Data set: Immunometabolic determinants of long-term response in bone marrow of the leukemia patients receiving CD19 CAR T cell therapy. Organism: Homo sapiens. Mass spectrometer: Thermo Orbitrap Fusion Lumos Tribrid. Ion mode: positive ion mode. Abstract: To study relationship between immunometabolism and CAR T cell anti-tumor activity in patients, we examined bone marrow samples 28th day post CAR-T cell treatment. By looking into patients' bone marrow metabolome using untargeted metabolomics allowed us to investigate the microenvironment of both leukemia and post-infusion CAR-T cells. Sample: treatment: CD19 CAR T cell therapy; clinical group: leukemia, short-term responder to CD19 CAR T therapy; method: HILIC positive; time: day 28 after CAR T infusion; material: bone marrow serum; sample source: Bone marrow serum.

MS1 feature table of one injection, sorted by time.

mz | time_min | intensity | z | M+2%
102.0549 | 2.21 | 3.1e5 | - | -
583.2544 | 2.21 | 1.7e5 | - | -
147.0764 | 2.21 | 1.3e6 | - | -
276.0978 | 2.21 | 1.0e6 | - | -
86.0600 | 2.21 | 9.9e5 | - | -
253.0207 | 2.21 | 5.0e5 | 1 | -
99.0553 | 2.21 | 4.8e5 | - | -
203.0620 | 2.21 | 4.7e5 | - | -
301.0895 | 2.21 | 2.5e5 | - | -
403.1362 | 2.21 | 1.6e5 | - | -
170.0712 | 2.22 | 1.2e6 | - | -
229.0038 | 2.22 | 1.2e6 | - | -
220.1333 | 2.22 | 9.3e5 | - | -
116.0705 | 2.22 | 9.3e5 | - | -
191.1543 | 2.22 | 2.3e5 | - | -
124.0869 | 2.24 | 1.6e6 | - | -
307.1402 | 2.24 | 8.6e5 | 1 | -
578.2543 | 2.24 | 3.0e5 | - | -
482.3240 | 2.24 | 3.0e5 | - | -
84.0444 | 2.24 | 2.1e5 | - | -
354.3367 | 2.24 | 2.0e5 | - | -
379.1744 | 2.24 | 2.0e5 | - | -
396.1989 | 2.24 | 1.6e5 | - | -
233.9934 | 2.25 | 3.0e5 | - | -
211.9930 | 2.25 | 2.5e5 | - | -
330.2639 | 2.25 | 2.0e5 | - | -
436.2694 | 2.25 | 1.6e5 | - | -
261.1600 | 2.27 | 3.7e5 | - | -
151.0615 | 2.27 | 3.2e5 | - | -
157.0607 | 2.27 | 2.8e5 | - | -
591.3176 | 2.27 | 2.3e5 | - | -
397.9630 | 2.27 | 1.8e5 | - | -
130.0498 | 2.27 | 1.7e5 | - | -
188.0819 | 2.28 | 2.0e5 | - | -
208.1543 | 2.29 | 4.6e5 | - | -
286.0979 | 2.29 | 2.3e5 | - | -
502.2928 | 2.30 | 3.1e5 | - | -
202.0862 | 2.30 | 2.5e5 | - | -
214.1802 | 2.30 | 1.7e5 | - | -
116.0705 | 2.31 | 1.5e6 | 1 | -
199.1077 | 2.32 | 5.6e5 | - | -
190.0975 | 2.32 | 1.7e5 | - | -
184.1696 | 2.32 | 1.6e5 | - | -
97.0760 | 2.33 | 9.2e5 | - | -
229.9989 | 2.33 | 4.7e5 | - | -
150.0583 | 2.33 | 4.6e5 | - | -
160.9649 | 2.33 | 2.5e5 | - | -
212.1645 | 2.33 | 2.5e5 | - | -
247.0883 | 2.33 | 2.2e5 | - | -
104.1069 | 2.34 | 8.2e5 | - | -
261.1310 | 2.34 | 2.8e5 | - | -
112.0869 | 2.34 | 1.9e5 | - | -
119.0685 | 2.34 | 1.7e5 | - | -
137.0790 | 2.35 | 2.2e5 | - | -
248.0095 | 2.36 | 2.1e5 | - | -
290.0315 | 2.37 | 1.7e6 | 1 | -
226.1803 | 2.37 | 1.5e6 | 1 | -
165.9829 | 2.37 | 1.8e5 | - | -
280.2636 | 2.37 | 1.8e5 | - | -
372.3472 | 2.38 | 1.7e5 | - | -
220.0982 | 2.38 | 1.7e5 | - | -
186.0762 | 2.39 | 1.7e5 | - | -
178.2875 | 2.40 | 5.3e5 | - | -
272.2585 | 2.40 | 2.9e5 | - | -
196.1445 | 2.40 | 2.3e5 | - | -
246.1524 | 2.40 | 1.7e5 | - | -
146.0794 | 2.41 | 5.5e5 | - | -
191.1431 | 2.41 | 2.9e5 | - | -
219.0896 | 2.41 | 1.9e5 | - | -
526.2924 | 2.41 | 1.7e5 | - | -
228.1959 | 2.42 | 1.5e6 | - | -
244.1908 | 2.42 | 9.1e5 | - | -
271.0255 | 2.42 | 8.8e5 | - | -
206.1023 | 2.42 | 2.0e5 | - | -
338.3418 | 2.43 | 7.0e5 | 1 | -
211.0044 | 2.43 | 2.1e5 | - | -
121.0720 | 2.46 | 4.6e5 | - | -
160.0869 | 2.46 | 2.0e5 | - | -
217.1048 | 2.47 | 4.7e5 | - | -
276.1958 | 2.47 | 2.6e5 | - | -
355.2630 | 2.47 | 2.0e5 | - | -
102.1277 | 2.48 | 1.6e6 | - | -
124.0869 | 2.48 | 1.6e6 | - | -
302.1501 | 2.48 | 5.3e5 | - | -
253.1046 | 2.49 | 9.0e5 | 1 | -
480.3083 | 2.49 | 2.7e5 | - | -
380.1678 | 2.50 | 5.7e5 | - | -
198.1852 | 2.50 | 3.0e5 | - | -
109.0760 | 2.50 | 2.0e5 | - | -
270.2427 | 2.50 | 1.7e5 | - | -
403.1362 | 2.50 | 1.6e5 | - | -
208.1696 | 2.51 | 4.7e5 | - | -
219.0570 | 2.51 | 4.3e5 | - | -
234.0874 | 2.51 | 2.4e5 | - | -
229.1993 | 2.51 | 2.3e5 | - | -
142.1226 | 2.51 | 2.0e5 | - | -
370.2952 | 2.51 | 1.6e5 | - | -
102.1277 | 2.52 | 1.8e6 | - | -
166.0975 | 2.52 | 4.7e5 | - | -
170.1175 | 2.52 | 3.3e5 | - | -
